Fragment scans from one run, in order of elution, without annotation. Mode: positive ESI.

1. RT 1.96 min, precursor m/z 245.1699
ms2 = [(69.0359, 10), (84.9967, 100), (85.9998, 4), (86.0647, 97), (87.0689, 4), (99.0149, 19), (99.0382, 26), (103.0242, 6), (128.0426, 5), (132.0772, 5), (142.0608, 6), (144.0756, 10), (168.1165, 41), (169.1182, 6), (187.0758, 10), (197.0520, 5), (214.1233, 4), (243.0975, 7)]

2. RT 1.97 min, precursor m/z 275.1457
ms2 = [(88.0442, 4), (99.0134, 5), (116.0429, 100), (117.0294, 5), (118.0374, 22), (120.0541, 4), (132.0544, 9), (142.0398, 5), (143.0476, 7), (144.0554, 17), (146.0354, 44), (158.0617, 6), (170.0380, 23), (188.0497, 15), (211.1272, 5), (231.0951, 5), (258.0829, 4), (273.1436, 6)]

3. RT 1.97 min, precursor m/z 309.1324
ms2 = [(105.0412, 11), (110.0433, 2), (117.0301, 4), (119.0445, 6), (120.0529, 6), (130.0389, 4), (132.0548, 95), (133.0586, 8), (135.0559, 8), (168.1159, 5), (192.0819, 100), (193.0847, 10)]

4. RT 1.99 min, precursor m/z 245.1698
ms2 = [(69.0368, 9), (84.0121, 6), (84.9965, 39), (86.0648, 100), (99.0144, 23), (99.0373, 23), (103.0258, 5), (128.0437, 6), (130.0381, 4), (142.0615, 7), (144.0769, 5), (168.1160, 34), (169.1172, 4), (187.0732, 5), (197.0520, 3), (214.1273, 5), (215.0640, 3), (243.0962, 4)]

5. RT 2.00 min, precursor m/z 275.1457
ms2 = [(84.0494, 6), (98.0298, 5), (99.0135, 6), (109.0481, 4), (116.0427, 100), (117.0284, 5), (127.0595, 3), (132.0544, 4), (142.0408, 3), (144.0557, 6), (144.0766, 4), (146.0354, 17), (158.0630, 4), (170.0384, 19), (182.0966, 3), (188.0457, 7), (211.1250, 3), (257.1322, 3)]

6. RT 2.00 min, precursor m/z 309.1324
ms2 = [(105.0403, 12), (110.0428, 2), (115.0251, 3), (117.0291, 6), (119.0461, 4), (120.0524, 6), (130.0390, 6), (132.0549, 95), (133.0572, 7), (135.0543, 7), (168.1162, 5), (192.0817, 100), (193.0854, 8)]

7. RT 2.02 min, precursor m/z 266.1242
ms2 = [(72.0469, 12), (77.0061, 3), (84.0493, 3), (84.9966, 100), (103.0244, 4), (105.0042, 29), (120.0538, 33), (121.0571, 7), (123.0175, 6), (132.0545, 4), (136.0355, 5), (144.0776, 12), (166.0634, 5), (206.0852, 9), (207.0453, 13), (208.0941, 5), (253.1097, 3), (266.1239, 9)]

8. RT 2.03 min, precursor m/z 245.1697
ms2 = [(69.0353, 7), (79.0205, 4), (84.0124, 12), (84.9965, 26), (86.0648, 100), (87.0669, 6), (96.0137, 5), (98.0294, 6), (99.0146, 32), (99.0372, 21), (100.0180, 4), (103.0245, 6), (130.0395, 4), (131.0226, 4), (132.0777, 5), (144.0767, 4), (168.1164, 27), (197.0524, 4)]

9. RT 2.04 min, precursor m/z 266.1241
ms2 = [(72.0469, 6), (84.0488, 4), (84.9965, 100), (86.0009, 5), (103.0235, 4), (105.0041, 28), (110.0424, 3), (116.0422, 3), (120.0530, 23), (121.0565, 5), (123.0174, 4), (136.0355, 3), (144.0776, 11), (166.0631, 4), (206.0845, 8), (207.0459, 12), (208.0937, 3), (266.1238, 10)]

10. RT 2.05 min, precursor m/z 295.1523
ms2 = [(86.0645, 3), (91.0233, 17), (118.0374, 2), (119.0216, 21), (120.0529, 7), (121.0368, 2), (134.0710, 2), (136.0502, 100), (137.0529, 9)]

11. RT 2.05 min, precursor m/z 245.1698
ms2 = [(69.0357, 4), (70.0302, 5), (79.0217, 5), (84.0138, 8), (84.9974, 19), (86.0647, 100), (87.0679, 7), (96.0139, 8), (99.0138, 28), (99.0378, 20), (103.0257, 17), (105.0396, 6), (107.0195, 8), (120.0537, 5), (128.0455, 4), (132.0753, 4), (168.1160, 20), (169.1187, 5)]

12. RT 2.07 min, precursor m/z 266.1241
ms2 = [(72.0468, 5), (84.0483, 2), (84.9968, 100), (86.0012, 4), (103.0251, 2), (105.0046, 26), (120.0537, 13), (121.0569, 6), (123.0179, 3), (136.0365, 3), (144.0775, 9), (206.0841, 6), (207.0461, 12), (208.0935, 4), (266.1249, 6)]

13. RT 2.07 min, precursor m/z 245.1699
ms2 = [(69.0345, 6), (70.0302, 5), (79.0213, 5), (84.0116, 6), (84.9971, 16), (86.0649, 100), (87.0691, 7), (91.0238, 5), (96.0146, 6), (99.0142, 21), (99.0375, 13), (103.0237, 11), (105.0400, 6), (107.0192, 6), (132.0755, 6), (142.0612, 7), (168.1154, 15), (197.0518, 6)]

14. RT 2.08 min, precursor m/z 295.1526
ms2 = [(84.0489, 3), (86.0654, 5), (91.0233, 15), (110.0439, 3), (112.0111, 5), (118.0376, 2), (119.0216, 21), (120.0538, 20), (127.0088, 3), (129.0756, 2), (132.0539, 6), (134.0710, 6), (136.0502, 100), (137.0521, 7), (178.0630, 3), (185.0757, 3), (210.0953, 4), (295.1534, 5)]

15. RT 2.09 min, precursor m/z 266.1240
ms2 = [(72.0472, 2), (77.0056, 2), (84.0494, 2), (84.9965, 100), (86.0000, 3), (105.0045, 26), (120.0535, 8), (121.0564, 3), (123.0172, 4), (144.0771, 8), (206.0847, 6), (207.0462, 11), (208.0937, 2), (266.1245, 7)]

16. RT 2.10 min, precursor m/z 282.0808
ms2 = [(84.0484, 16), (86.0644, 23), (95.0279, 18), (110.0407, 27), (117.0279, 18), (120.0537, 32), (130.0385, 18), (156.0524, 18), (163.1013, 42), (166.0249, 70), (167.0957, 54), (168.1165, 20), (169.0370, 16), (185.0803, 20), (221.1497, 19), (237.1056, 50), (238.0691, 27), (282.0810, 100)]

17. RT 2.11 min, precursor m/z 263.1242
ms2 = [(70.0308, 6), (77.0047, 4), (84.9968, 92), (86.0653, 3), (98.0301, 7), (103.0248, 15), (105.0043, 26), (116.0429, 30), (120.0534, 100), (121.0564, 8), (123.0180, 5), (129.0513, 2), (130.0388, 6), (144.0770, 9), (157.0521, 5), (158.0356, 3), (206.0846, 8), (207.0462, 7)]

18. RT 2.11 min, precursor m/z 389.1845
ms2 = [(70.0312, 9), (84.0487, 14), (86.0651, 12), (99.0129, 8), (116.0428, 12), (117.0270, 72), (128.0439, 11), (130.0611, 15), (144.0773, 100), (145.0807, 9), (158.0944, 9), (185.0764, 13), (188.0506, 9), (200.1080, 17), (228.1053, 8), (246.1170, 79), (247.1210, 10), (275.1212, 10)]

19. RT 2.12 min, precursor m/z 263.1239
ms2 = [(70.0314, 7), (77.0055, 3), (84.0487, 6), (84.9965, 88), (86.0651, 3), (98.0297, 5), (103.0248, 14), (105.0050, 21), (110.0428, 3), (116.0432, 29), (120.0534, 100), (121.0566, 7), (130.0390, 7), (144.0530, 3), (144.0766, 9), (158.0372, 3), (206.0842, 5), (207.0453, 8)]

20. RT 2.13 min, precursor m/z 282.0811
ms2 = [(70.0308, 24), (86.0650, 19), (110.0434, 24), (112.0115, 33), (120.0532, 50), (121.0489, 20), (129.0748, 23), (136.0472, 21), (149.0838, 24), (163.0992, 29), (166.0249, 80), (167.0956, 100), (168.1148, 20), (170.0575, 18), (221.1469, 25), (237.1066, 54), (238.0694, 35), (282.0810, 57)]

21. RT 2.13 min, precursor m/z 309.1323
ms2 = [(70.0321, 6), (84.0490, 5), (86.0643, 5), (105.0403, 12), (110.0422, 6), (117.0289, 5), (119.0456, 5), (120.0529, 9), (130.0384, 8), (132.0549, 100), (133.0584, 11), (135.0556, 6), (156.0780, 4), (168.1161, 19), (185.0782, 4), (192.0814, 80), (193.0848, 8), (309.1296, 4)]

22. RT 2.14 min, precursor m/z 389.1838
ms2 = [(84.0481, 14), (86.0653, 10), (116.0423, 16), (117.0272, 65), (120.0530, 8), (127.0071, 8), (128.0442, 13), (129.0759, 8), (130.0612, 8), (144.0772, 100), (145.0800, 11), (185.0763, 12), (188.0513, 9), (200.1092, 16), (228.1057, 10), (246.1172, 91), (247.1215, 13), (275.1212, 12)]

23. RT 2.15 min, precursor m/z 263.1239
ms2 = [(70.0316, 8), (77.0054, 2), (84.0479, 3), (84.9970, 46), (86.0648, 2), (93.0389, 3), (98.0309, 3), (103.0251, 11), (105.0044, 13), (110.0435, 3), (116.0428, 24), (120.0535, 100), (121.0572, 6), (130.0391, 4), (144.0776, 5), (157.0518, 3), (207.0465, 4), (263.1230, 2)]

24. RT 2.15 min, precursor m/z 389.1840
ms2 = [(70.0312, 6), (84.0492, 11), (86.0652, 12), (98.0672, 9), (116.0434, 6), (117.0270, 62), (120.0535, 6), (127.0058, 7), (128.0435, 10), (130.0605, 11), (144.0771, 100), (145.0803, 11), (185.0757, 13), (200.1085, 17), (228.1057, 9), (246.1178, 76), (247.1219, 11), (275.1204, 8)]

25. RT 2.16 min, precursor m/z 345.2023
ms2 = [(70.0311, 13), (72.0468, 20), (86.0641, 30), (97.9939, 14), (124.0493, 13), (127.0599, 47), (132.0757, 15), (141.0771, 65), (142.0613, 17), (152.0464, 22), (159.0696, 23), (168.1171, 19), (169.0753, 46), (185.0780, 14), (186.1026, 100), (187.0879, 34), (201.1025, 13), (343.1726, 14)]

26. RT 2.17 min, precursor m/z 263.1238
ms2 = [(70.0314, 6), (84.0490, 3), (84.9964, 9), (86.0646, 2), (103.0250, 12), (105.0046, 3), (116.0430, 27), (120.0534, 100), (121.0566, 8), (130.0384, 2), (157.0522, 2), (158.0381, 2), (175.0645, 2)]

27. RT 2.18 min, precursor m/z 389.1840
ms2 = [(84.0494, 12), (84.9968, 10), (86.0649, 11), (98.0660, 8), (110.0423, 8), (116.0424, 11), (117.0269, 81), (120.0530, 9), (127.0056, 10), (128.0438, 13), (129.0761, 9), (130.0606, 15), (144.0769, 100), (185.0772, 12), (200.1089, 18), (228.1057, 9), (246.1177, 91), (247.1211, 13)]

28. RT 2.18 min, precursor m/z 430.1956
ms2 = [(86.0647, 8), (116.0435, 7), (117.0268, 15), (127.0063, 15), (142.0617, 7), (144.0770, 12), (158.0950, 15), (168.1165, 6), (185.0764, 7), (291.1030, 9), (309.1145, 74), (310.1179, 14), (327.1261, 100), (328.1292, 20), (329.1244, 7), (343.1228, 6), (368.1907, 9), (386.2025, 35)]

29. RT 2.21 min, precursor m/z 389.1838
ms2 = [(84.0487, 15), (84.9961, 11), (86.0644, 15), (99.0145, 8), (110.0427, 9), (116.0433, 19), (117.0269, 100), (127.0060, 9), (128.0444, 16), (130.0600, 18), (144.0774, 80), (185.0766, 10), (200.1094, 10), (228.1051, 13), (246.1173, 97), (247.1207, 14), (275.1208, 10), (389.1800, 9)]

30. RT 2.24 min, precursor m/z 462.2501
ms2 = [(86.0645, 11), (116.0434, 10), (117.0269, 45), (128.0440, 28), (129.0760, 8), (158.0943, 20), (185.0769, 11), (188.0711, 9), (233.1083, 8), (241.1377, 10), (244.1018, 28), (246.1175, 8), (260.1343, 8), (329.1714, 34), (349.1614, 67), (350.1659, 15), (445.2243, 14), (462.2506, 100)]

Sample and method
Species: Aspropaxillus giganteus
MS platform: impact HD
Material: mushroom fruiting body tissue
Extract: methanol
Setting: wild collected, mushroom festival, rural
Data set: Mount Pisgah Mushrooms 2019 Samples
Tags: Mushrooms, Mount Pisgah
MassIVE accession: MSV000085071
